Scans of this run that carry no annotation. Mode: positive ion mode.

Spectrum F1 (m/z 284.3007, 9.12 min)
54.9963:30% 112.0420:30% 113.1296:29% 121.0999:33% 123.1167:31% 125.0950:59% 125.1278:33% 132.8967:33% 137.1309:42% 149.1362:34% 150.1369:34% 161.1320:31% 163.1480:31% 165.1638:39% 167.1417:34% 173.1305:29% 174.0824:45% 177.1650:39% 179.1634:29% 189.0928:34% 190.0766:31% 191.7762:36% 195.1712:30% 199.1692:30% 208.1640:31% 220.1598:34% 223.1585:30% 229.1537:36% 230.0612:34% 232.1579:33% 233.9049:35% 247.2421:100% 265.2485:98% 266.2550:29% 270.7462:36% 282.1689:33%

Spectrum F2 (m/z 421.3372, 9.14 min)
95.0600:12% 151.0748:13% 167.0877:12% 177.1236:87% 195.1590:13% 196.0581:13% 219.1127:12% 234.1576:14% 239.1697:13% 242.0253:12% 249.1048:12% 250.1868:51% 265.1777:35% 277.2162:16% 279.1921:17% 288.9196:12% 291.1927:100% 292.1983:28% 306.2133:14% 306.2771:14% 319.2328:18% 321.2381:19% 334.2518:13% 339.1816:14% 339.2155:13% 353.2383:16% 357.1737:13% 362.3511:13% 363.3214:19% 364.3378:13% 402.3382:17% 403.3163:68% 404.3265:39% 406.3138:19% 407.3776:16% 419.2748:35%

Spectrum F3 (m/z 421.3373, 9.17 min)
111.1128:7% 149.0926:14% 175.0027:5% 177.1235:33% 177.1683:5% 186.9995:5% 189.1296:6% 193.0819:10% 207.1373:10% 231.1699:6% 240.2049:5% 250.1885:9% 251.2012:5% 252.2053:5% 278.2198:6% 279.1942:14% 280.1898:5% 290.1897:7% 291.1916:100% 292.1965:29% 305.2134:8% 311.6598:6% 319.2243:17% 330.7155:5% 339.2071:6% 341.1700:6% 353.2379:9% 378.2982:5% 402.2918:5% 403.0427:7% 403.3190:26% 404.3307:12% 418.2875:8% 419.2591:8% 419.3065:8% 419.3494:5%

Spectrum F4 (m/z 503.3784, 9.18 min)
107.9654:69% 123.1166:55% 166.0551:60% 177.1259:63% 179.1075:77% 289.1689:65% 306.0634:68% 313.2746:54% 327.1960:65% 328.1795:78% 329.1609:62% 333.0541:57% 348.2312:75% 353.2479:65% 356.9010:58% 359.1869:54% 361.7830:65% 373.2057:75% 377.1610:68% 405.2352:54% 411.2753:82% 421.1336:54% 421.3191:63% 428.3073:60% 437.2340:48% 441.3384:54% 467.1171:69% 476.4328:54% 483.3870:72% 485.3932:68% 486.3495:63% 500.2336:62% 500.3315:58% 501.2287:74% 501.3152:100% 501.4228:58%

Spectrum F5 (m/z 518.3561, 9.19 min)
109.0602:61% 112.8420:70% 128.0096:53% 129.0497:58% 134.0579:62% 148.0328:95% 155.0415:75% 183.0526:51% 184.8963:60% 201.9739:57% 206.0504:48% 208.0557:79% 209.1445:74% 217.1024:53% 221.0782:70% 253.0560:51% 273.9026:52% 276.0830:78% 291.1864:100% 303.2429:66% 313.1797:49% 329.2334:61% 344.1470:52% 379.9222:47% 385.2270:56% 399.2481:97% 421.3310:96% 425.2896:68% 429.2319:55% 433.2439:60% 441.3220:51% 443.3228:52% 481.1365:65% 502.1722:48% 515.3288:80% 516.3600:48%

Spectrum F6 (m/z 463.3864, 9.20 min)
95.0891:32% 97.0673:26% 99.0420:28% 111.1171:32% 118.0639:28% 137.0284:32% 139.1122:33% 148.0494:29% 165.0539:33% 167.0739:27% 175.1503:29% 177.0902:46% 179.0690:42% 181.0868:27% 193.0822:26% 219.1394:29% 226.9505:28% 235.1577:26% 242.2824:27% 265.1883:28% 280.0568:28% 301.0599:32% 308.2437:34% 374.3604:33% 393.2895:28% 404.3582:26% 409.3445:30% 417.3952:43% 423.3273:42% 427.3581:30% 445.3669:100% 446.3739:30% 449.3313:26% 460.4601:33% 461.2918:28% 463.3805:82%

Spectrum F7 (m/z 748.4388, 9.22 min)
141.9921:6% 154.0623:3% 161.0043:8% 165.9346:4% 186.0546:4% 200.1000:4% 248.0344:81% 249.0418:6% 250.0341:6% 287.1367:4% 292.0232:14% 322.2396:4% 348.0882:100% 349.0885:27% 350.0857:6% 351.0952:3% 352.0847:4% 368.0981:4% 379.2859:3% 385.2421:5% 390.2973:7% 423.3215:4% 435.2924:4% 467.1268:10% 468.1371:5% 469.1410:4% 472.9119:4% 648.3638:4% 661.3779:4% 704.4167:4% 744.4761:4% 744.5421:4% 745.4790:7% 746.4304:8% 746.4854:6% 746.8231:3%

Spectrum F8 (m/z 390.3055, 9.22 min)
149.0220:73% 157.0952:59% 170.9976:65% 176.1156:83% 182.1085:67% 207.0972:78% 237.0260:59% 251.1760:62% 252.8695:62% 256.2163:70% 275.1125:62% 279.2678:73% 309.2086:73% 333.2866:63% 347.2239:100% 348.2275:63% 349.2273:70% 351.2386:59% 373.3095:56% 375.3066:65% 387.2069:56% 387.2500:62% 388.2618:62%

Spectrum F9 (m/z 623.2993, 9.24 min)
407.2151:14% 421.2370:29% 422.2430:29% 449.2786:18% 459.2184:13% 460.2232:15% 472.2249:17% 476.2249:26% 477.2229:27% 485.2277:20% 486.2082:19% 487.2088:17% 489.2138:13% 499.2090:23% 502.2239:12% 503.2397:27% 504.2404:21% 507.2238:15% 513.2294:26% 514.2316:21% 517.2192:20% 518.2186:12% 519.2288:16% 535.2672:39% 536.2727:29% 545.2501:100% 546.2590:60% 563.2563:34% 564.2706:28% 565.2719:29% 573.2488:39% 574.2524:27% 577.2730:34% 593.2847:15% 605.2702:38% 606.2919:18%

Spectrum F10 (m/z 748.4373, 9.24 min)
53.0492:7% 107.0903:8% 119.0867:9% 154.0602:23% 155.0721:8% 163.1136:9% 168.9398:8% 169.9995:7% 181.9768:8% 195.0059:8% 198.0499:7% 209.1614:7% 248.0350:89% 249.0372:16% 252.9801:10% 302.0410:7% 340.1962:9% 348.0853:100% 349.0883:46% 350.0935:15% 382.2800:7% 385.2423:12% 390.1966:7% 390.2954:22% 392.1308:7% 467.1316:9% 468.1238:7% 510.2629:8% 531.3732:7% 578.5290:9% 648.3679:13% 649.3591:10% 649.4047:7% 745.4200:13% 746.4918:8% 746.8503:8%

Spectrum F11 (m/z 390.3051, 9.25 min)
163.1110:61% 166.0857:88% 184.8885:59% 207.1400:71% 211.1031:64% 240.1492:97% 244.1661:81% 248.9381:73% 279.7234:61% 291.1923:68% 297.0772:59% 302.1240:100% 309.2084:61% 310.2101:66% 311.1924:68% 313.2004:75% 325.9441:71% 327.2281:61% 337.1635:71% 352.0930:75% 370.1971:76% 375.2806:69%

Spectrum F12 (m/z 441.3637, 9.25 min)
102.0031:45% 150.0880:49% 162.1516:47% 173.1330:67% 175.1448:69% 190.0188:46% 191.1729:62% 230.0851:53% 232.8952:58% 243.1347:68% 244.0169:47% 313.1828:55% 315.1901:74% 339.2828:53% 367.3327:86% 367.7161:72% 403.2981:60% 424.2512:47% 425.2972:54% 439.2291:53% 439.3068:100% 439.3417:54%

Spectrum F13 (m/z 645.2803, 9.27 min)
205.0944:33% 213.1208:39% 216.9001:55% 222.1489:42% 245.1222:35% 247.2520:35% 249.1929:34% 252.1550:38% 301.2085:35% 313.2914:45% 315.2222:38% 333.0725:35% 343.1509:51% 353.1512:34% 362.9388:39% 390.1998:36% 397.3614:41% 430.2251:45% 441.1924:40% 475.7601:34% 499.3975:44% 515.2512:38% 516.2652:33% 529.2612:35% 537.2766:35% 543.2673:38% 563.2722:38% 586.2637:57% 601.2578:39% 605.2778:40% 605.4180:35% 613.2333:100% 614.2499:52% 627.2543:45% 630.9755:42% 642.9502:36%

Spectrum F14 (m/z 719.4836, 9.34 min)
117.0972:13% 125.0968:10% 262.1217:11% 265.1562:10% 270.0757:10% 289.1788:13% 296.1628:10% 301.1466:14% 323.1841:32% 331.1614:10% 337.2631:11% 345.2042:11% 349.1977:31% 371.1983:11% 385.1114:11% 396.3310:11% 405.2192:48% 417.2328:10% 441.1095:11% 449.2053:10% 451.1985:16% 463.2528:10% 463.3009:16% 477.2468:69% 478.2484:20% 489.2120:13% 577.3411:11% 591.2535:11% 645.2598:14% 671.4197:17% 674.8737:11% 684.4593:22% 716.4654:11% 717.3777:12% 717.4626:100% 717.5502:17%

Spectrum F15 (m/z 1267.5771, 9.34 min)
227.9563:4% 273.1721:5% 313.2646:5% 383.2077:6% 397.1001:4% 397.1635:6% 425.1178:5% 459.2709:5% 470.2893:6% 495.2482:4% 503.9941:5% 544.2797:5% 586.2538:4% 613.2497:5% 615.1487:6% 623.2771:8% 624.2798:4% 629.2276:5% 635.3983:5% 645.2683:100% 646.2723:41% 647.2810:22% 648.2661:4% 649.4369:4% 689.2297:5% 713.4160:6% 723.4343:4% 740.0483:5% 751.2001:5% 857.4328:5% 886.5471:5% 896.5306:5% 1186.1687:5% 1205.6398:7% 1227.3043:5% 1264.2039:4%

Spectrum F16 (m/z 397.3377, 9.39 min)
138.1397:33% 153.1318:31% 154.8533:33% 159.0797:32% 159.1144:31% 162.1088:33% 171.1123:31% 189.1806:31% 199.1441:33% 214.1477:33% 243.0172:31% 247.1706:41% 251.1257:31% 255.2123:53% 269.1669:31% 271.2149:30% 273.2245:31% 287.1994:33% 298.2452:39% 310.1616:33% 311.2913:31% 313.1741:63% 327.2197:40% 334.8001:32% 349.1978:31% 355.2065:33% 357.1570:40% 362.1884:31% 379.3113:38% 380.3530:31% 381.3593:31% 383.3311:100% 394.2097:32% 395.1310:33% 395.2085:29% 395.3568:36%

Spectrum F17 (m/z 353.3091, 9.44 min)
125.0210:28% 128.0658:26% 138.0367:44% 141.0201:30% 158.0546:28% 177.0810:31% 187.0105:33% 192.1071:39% 196.0749:39% 214.0283:32% 218.1711:34% 223.1675:28% 225.1073:28% 226.9564:31% 229.0300:30% 237.1089:27% 269.1048:29% 271.1450:33% 289.1454:34% 291.1082:33% 292.1584:33% 295.2949:36% 296.2842:28% 307.2590:28% 312.2751:36% 313.2818:29% 315.3036:36% 327.8806:37% 330.1043:31% 331.2953:36% 332.3101:30% 341.2841:42% 342.0601:42% 349.1792:28% 351.2426:28% 351.2846:100%

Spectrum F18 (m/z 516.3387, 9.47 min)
122.0920:13% 147.0630:17% 155.0886:12% 161.0892:12% 162.0218:26% 163.0198:16% 179.0517:12% 197.1130:12% 206.0439:29% 210.1502:14% 214.1589:12% 219.0495:100% 220.0466:15% 226.9522:14% 230.0402:11% 248.0520:18% 254.1499:15% 256.0222:12% 274.0703:65% 275.0681:22% 277.0705:13% 332.0937:18% 371.1671:15% 379.2630:11% 428.3447:12% 439.3175:26% 444.1697:13% 465.3340:13% 473.2758:13% 474.3589:12% 481.2368:12% 485.7838:25% 498.3177:28% 513.3769:14% 514.3076:17% 514.3767:12%

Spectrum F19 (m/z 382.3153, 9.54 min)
107.9655:56% 123.0836:51% 145.0953:41% 147.1161:50% 151.0773:39% 159.1198:53% 168.0694:45% 170.1165:39% 171.1148:43% 186.9969:38% 204.1463:36% 215.1799:42% 244.2131:44% 255.2139:34% 257.1985:48% 269.2191:56% 288.1851:40% 294.1792:53% 301.2844:34% 311.1753:55% 325.2981:36% 330.1404:36% 335.2256:35% 366.3210:43% 367.3007:36% 367.3371:100% 380.3398:37%

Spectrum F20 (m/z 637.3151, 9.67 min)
158.0698:10% 158.9651:18% 190.1373:10% 226.9489:22% 287.1996:12% 294.9304:10% 323.9752:10% 362.9280:37% 389.6787:10% 430.9143:22% 472.2161:12% 476.2194:15% 485.2668:10% 487.2184:14% 500.2101:14% 503.2383:18% 532.2297:10% 533.2939:9% 537.2955:12% 549.2900:12% 550.2812:14% 559.2668:100% 560.2761:42% 570.1099:9% 573.3981:15% 587.2628:24% 588.2660:21% 606.4006:10% 607.2920:11% 619.2866:70% 620.2952:36% 631.9234:10% 634.8358:10% 635.3550:11% 635.4308:19% 635.4909:16%

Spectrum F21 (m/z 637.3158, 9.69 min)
115.0430:6% 158.9662:7% 226.9491:14% 362.9255:17% 422.2466:6% 430.9094:13% 473.2291:12% 474.2401:9% 475.3783:6% 476.2682:7% 486.2278:7% 487.2514:8% 498.8942:6% 499.2116:12% 503.2338:11% 504.2440:14% 513.2328:6% 514.2361:9% 515.2453:6% 531.2346:7% 535.2882:6% 549.2816:13% 550.2808:9% 559.2692:100% 560.2744:25% 561.2755:9% 569.3279:6% 578.2988:9% 587.2648:24% 588.2695:10% 619.2903:78% 620.2947:38% 621.2965:7% 635.3638:7% 635.4062:6% 635.4605:13%

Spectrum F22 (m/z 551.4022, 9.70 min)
133.0850:49% 142.0596:48% 155.1011:43% 175.1003:38% 177.1076:47% 193.0269:47% 201.0162:55% 221.1356:38% 225.1073:41% 227.0375:39% 232.1975:38% 235.0937:47% 264.1296:37% 271.1100:43% 274.1695:46% 277.0341:41% 283.1730:39% 284.0746:40% 288.9290:41% 311.0561:43% 313.2667:49% 321.1618:52% 369.2373:40% 374.1256:53% 378.1863:39% 427.3568:40% 460.1837:41% 510.9969:56% 514.3091:50% 525.2899:37% 533.3304:41% 548.3534:45% 548.8391:47% 549.3487:38% 549.3873:100%

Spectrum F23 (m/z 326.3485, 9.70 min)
65.9154:18% 110.9032:19% 135.0530:19% 174.0773:17% 179.1103:21% 226.0549:17% 228.8946:19% 249.2542:15% 256.2634:100% 257.2624:36% 259.1250:22% 261.8284:20% 268.1491:22% 280.1234:25% 285.2784:57% 286.2823:24% 295.1701:23%

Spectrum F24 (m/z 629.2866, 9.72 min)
128.8893:75% 132.1018:74% 149.0950:70% 166.0501:70% 171.0289:72% 186.0456:65% 205.0916:65% 216.0889:70% 220.9284:65% 236.1079:68% 243.1693:91% 286.9937:70% 289.0304:63% 293.1322:70% 303.1424:88% 324.3978:74% 331.2117:86% 332.1832:100% 357.2021:68% 380.3063:68% 403.0270:88% 425.9014:70% 428.8845:91% 459.1935:75% 469.1901:72% 488.1555:79% 489.7971:68% 501.3875:72% 515.2933:70% 527.2028:63% 558.0800:75% 575.5084:63% 585.0971:67% 597.2382:70% 598.4110:65% 614.3781:70%

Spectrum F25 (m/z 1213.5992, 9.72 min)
606.2899:3% 607.2910:100% 607.4000:3% 608.2925:47% 609.2924:16% 610.2964:3%

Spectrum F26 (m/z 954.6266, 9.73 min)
135.0067:6% 136.0819:4% 158.9718:5% 169.0488:6% 176.0681:6% 226.9553:5% 259.9413:5% 271.2345:5% 321.1725:5% 331.2371:4% 362.9388:5% 397.2265:5% 403.2228:6% 408.1615:6% 430.9065:5% 449.3271:5% 453.0600:5% 470.1118:5% 481.1408:4% 481.7697:5% 493.2034:4% 521.3151:4% 570.8721:5% 607.2916:8% 614.4521:6% 623.2700:6% 629.1869:4% 629.2698:100% 630.0758:6% 630.2717:46% 631.2773:12% 631.3354:4% 634.9361:5% 652.3024:5% 659.2721:4% 753.4155:5%

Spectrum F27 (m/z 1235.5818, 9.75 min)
151.0456:6% 158.9668:7% 212.1313:7% 226.9476:8% 235.1242:9% 288.9222:7% 327.1495:7% 353.1252:7% 353.7949:7% 361.1930:7% 388.8461:7% 450.2474:7% 465.2097:10% 465.2741:8% 501.1872:7% 528.1859:7% 536.7924:6% 536.9999:7% 592.1956:7% 612.2737:6% 624.4086:8% 627.7601:7% 628.0643:8% 628.2739:7% 629.2764:100% 630.2773:46% 633.3926:7% 633.4892:7% 645.2587:7% 847.4316:7% 869.0980:7% 1040.8270:7% 1077.3822:6% 1092.0784:7% 1138.2947:7% 1233.7771:10%

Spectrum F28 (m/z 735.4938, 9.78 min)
153.0480:37% 161.1321:45% 192.1071:37% 208.0665:43% 237.0476:40% 253.0690:69% 257.1156:44% 258.0419:39% 259.1396:37% 261.1041:37% 271.2082:39% 278.1017:40% 288.1614:38% 343.1176:40% 343.2252:37% 374.1870:43% 436.1318:37% 437.2964:41% 447.3968:42% 455.3971:40% 460.1365:49% 472.2675:53% 525.3164:57% 527.2826:50% 538.3980:37% 543.3600:36% 544.3625:43% 566.3303:39% 567.1926:38% 589.4039:40% 607.3550:66% 647.3822:49% 684.4301:36% 717.4896:43% 732.5369:46% 733.4559:100%

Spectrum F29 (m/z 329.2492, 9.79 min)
98.1034:28% 111.1150:22% 116.8388:28% 145.1265:22% 153.1244:26% 217.0349:21% 221.9235:26% 234.0451:21% 261.1299:31% 267.2731:21% 268.2657:22% 285.2787:51% 286.2808:100% 287.2875:22% 288.8951:22% 297.3659:28% 304.2905:28% 327.1920:31%

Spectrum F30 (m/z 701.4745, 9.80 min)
138.0305:18% 147.9284:19% 151.0369:17% 167.0698:18% 210.0291:16% 211.0599:26% 245.1156:24% 261.1492:17% 263.1324:16% 304.1239:20% 313.2729:20% 337.2408:19% 356.2060:21% 377.2811:17% 389.1947:22% 390.2011:28% 407.2615:22% 421.1421:18% 445.2484:19% 459.2021:17% 459.2716:25% 461.2805:29% 463.3010:32% 515.3611:22% 522.3170:17% 531.3925:26% 545.3276:17% 615.3647:20% 633.4375:21% 655.4478:22% 663.4897:25% 683.4503:21% 684.7948:17% 699.3659:17% 699.4484:100% 699.5443:23%

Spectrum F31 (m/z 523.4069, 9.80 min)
159.0395:68% 184.0907:61% 193.0849:51% 205.1856:55% 241.9263:51% 245.1796:75% 252.8855:52% 253.0533:57% 267.1625:57% 272.1465:49% 288.2763:68% 303.0731:51% 311.2877:56% 321.2581:77% 384.7517:56% 423.3055:48% 424.3175:64% 425.3143:71% 441.1255:48% 456.3594:57% 463.3784:55% 483.3305:48% 485.6962:64% 499.3352:100% 503.3710:49% 506.5346:56% 508.3503:59% 518.4608:51% 520.3544:87% 521.2961:65% 521.3254:100% 521.3853:53% 521.5424:65%

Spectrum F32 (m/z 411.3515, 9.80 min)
137.0984:50% 171.0680:43% 171.1122:49% 179.1875:56% 183.1067:60% 186.2221:50% 191.1732:49% 194.1068:46% 199.1469:57% 212.1515:46% 237.1641:56% 242.2824:50% 243.9489:50% 297.1738:43% 315.1482:46% 323.2293:43% 333.2868:52% 335.0150:46% 335.2846:51% 341.2505:51% 343.1324:50% 369.2295:51% 371.1608:39% 371.3052:49% 391.3357:96% 392.3476:44% 394.3598:45% 408.2178:45% 409.2129:49% 409.2677:100% 409.3521:37%

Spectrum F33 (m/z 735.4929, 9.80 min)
121.1000:21% 123.0439:19% 149.1290:21% 193.0849:19% 212.0612:20% 239.0929:26% 253.0501:18% 257.1125:19% 287.1204:32% 295.1678:20% 302.1378:18% 329.2437:26% 330.2475:20% 332.0864:23% 360.2381:22% 403.0750:19% 415.2551:18% 438.3001:20% 441.9745:19% 453.3292:24% 454.3413:40% 465.2224:26% 511.3090:26% 551.3295:19% 552.3228:22% 567.3297:45% 568.3449:19% 580.3744:18% 607.3509:68% 608.3625:19% 609.3505:24% 669.1975:18% 731.5004:27% 733.3661:19% 733.4562:100% 733.5526:23%

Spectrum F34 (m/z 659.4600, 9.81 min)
124.0438:13% 176.0259:13% 313.2784:18% 333.1669:13% 347.1367:16% 349.0937:14% 353.2970:25% 357.1833:15% 379.2061:16% 475.3109:24% 484.2192:13% 485.2270:15% 509.1963:43% 510.1945:27% 527.2036:100% 528.2015:23% 542.2260:46% 543.2315:42% 543.3879:21% 560.3381:21% 561.3377:20% 567.2401:18% 571.3583:18% 613.3953:16% 617.4059:18% 627.2566:27% 628.2660:68% 629.2708:60% 630.2792:14% 638.4565:15% 641.4355:21% 642.4239:17% 643.4095:15% 657.3043:18% 657.3604:37% 657.4278:24%

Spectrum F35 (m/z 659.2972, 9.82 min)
313.2768:21% 379.2401:15% 407.3059:18% 422.3278:19% 434.3055:16% 475.3011:23% 483.2119:18% 502.3333:15% 503.3821:17% 509.1971:27% 510.2034:22% 511.2086:22% 517.3471:17% 527.2039:100% 528.2092:21% 541.2214:28% 542.2282:64% 543.2302:54% 547.2521:15% 560.3460:39% 561.3444:18% 569.2571:17% 571.3542:22% 585.2430:17% 605.2723:15% 613.4011:18% 627.2552:28% 627.4446:15% 628.2661:58% 629.2706:88% 630.2701:29% 641.4250:17% 641.4671:15% 655.4059:21% 657.3701:32% 657.4351:38%

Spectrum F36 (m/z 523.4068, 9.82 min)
165.1257:78% 198.0869:66% 236.0994:55% 245.1732:82% 257.1159:74% 267.1563:65% 269.1835:69% 270.3112:75% 281.1339:66% 297.1651:49% 360.2596:89% 377.2313:54% 438.2173:58% 455.3764:55% 461.2093:68% 465.5192:54% 478.9610:54% 479.2703:57% 482.2640:58% 485.3546:60% 489.3529:58% 504.5527:62% 508.0458:54% 508.4832:80% 513.2404:63% 521.2166:43% 521.3466:100%

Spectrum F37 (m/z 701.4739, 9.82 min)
107.9677:19% 151.0359:17% 163.0733:17% 201.0870:18% 212.1604:18% 256.1276:20% 265.1172:21% 281.1039:19% 285.1459:19% 329.2449:38% 351.2318:18% 377.2235:23% 380.2369:19% 388.9641:20% 389.1958:18% 407.2846:41% 409.1275:19% 450.3329:22% 463.2961:37% 465.3146:26% 477.3290:18% 490.3616:19% 491.3323:27% 501.3498:22% 503.3349:100% 517.3434:25% 543.3617:27% 544.3447:18% 574.4305:21% 615.3866:20% 653.4227:22% 659.2914:22% 687.4125:19% 697.4101:21% 698.4457:36% 699.4589:79%

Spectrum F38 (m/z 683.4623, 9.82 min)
56.9139:38% 132.9772:37% 163.1089:38% 202.0788:37% 207.0994:42% 227.1487:42% 247.0926:42% 275.0933:41% 284.1151:40% 295.1430:39% 317.2224:46% 347.1519:38% 370.1598:45% 373.1891:68% 397.1873:38% 405.2538:52% 427.2150:58% 462.3683:40% 486.8246:37% 489.2384:41% 501.3227:66% 513.3215:48% 543.4442:37% 557.3422:100% 579.2775:38% 597.3629:51% 598.3710:79% 637.4095:59% 638.4129:68% 639.4288:50% 666.4448:50% 667.4351:38% 679.4615:38% 680.4210:43% 681.3667:46% 681.4478:56%

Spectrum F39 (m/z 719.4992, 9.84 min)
138.0299:13% 161.0969:11% 175.0715:11% 178.0572:13% 183.1147:11% 205.0918:11% 219.1661:10% 313.2837:12% 343.2233:22% 344.2323:13% 349.1609:10% 350.1881:11% 360.2596:15% 397.1039:12% 399.2543:35% 426.3483:11% 441.0883:12% 443.0994:19% 462.3426:11% 471.2786:13% 474.2380:12% 479.3531:11% 561.3781:10% 568.1227:10% 585.3818:11% 604.3269:11% 699.4087:11% 700.6989:11% 706.4002:11% 715.4417:21% 715.5037:21% 716.4757:20% 716.8008:14% 717.4620:100% 717.6143:11% 717.9896:14%

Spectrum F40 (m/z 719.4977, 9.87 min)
145.1051:27% 158.9639:27% 193.1026:31% 203.1099:25% 211.1499:28% 242.1495:26% 302.1801:28% 306.1858:25% 308.8873:28% 341.2110:24% 343.2264:27% 344.2236:34% 363.2804:23% 373.0948:24% 379.0967:26% 399.2492:55% 405.2239:25% 410.4545:24% 423.3509:25% 443.1066:30% 447.9069:39% 464.2532:26% 492.3468:27% 531.3792:26% 564.1874:28% 566.8568:28% 651.3706:25% 681.4662:25% 688.4565:24% 712.9375:24% 715.4597:66% 715.5348:26% 716.4740:37% 716.5504:34% 717.4541:100% 717.7850:33%

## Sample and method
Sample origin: Cyanobacteria
Instrument: maXis
Preparation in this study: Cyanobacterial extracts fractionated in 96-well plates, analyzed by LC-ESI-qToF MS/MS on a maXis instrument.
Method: LC-ESI-qToF MS/MS, maXis
Dataset: Cyanobacteria
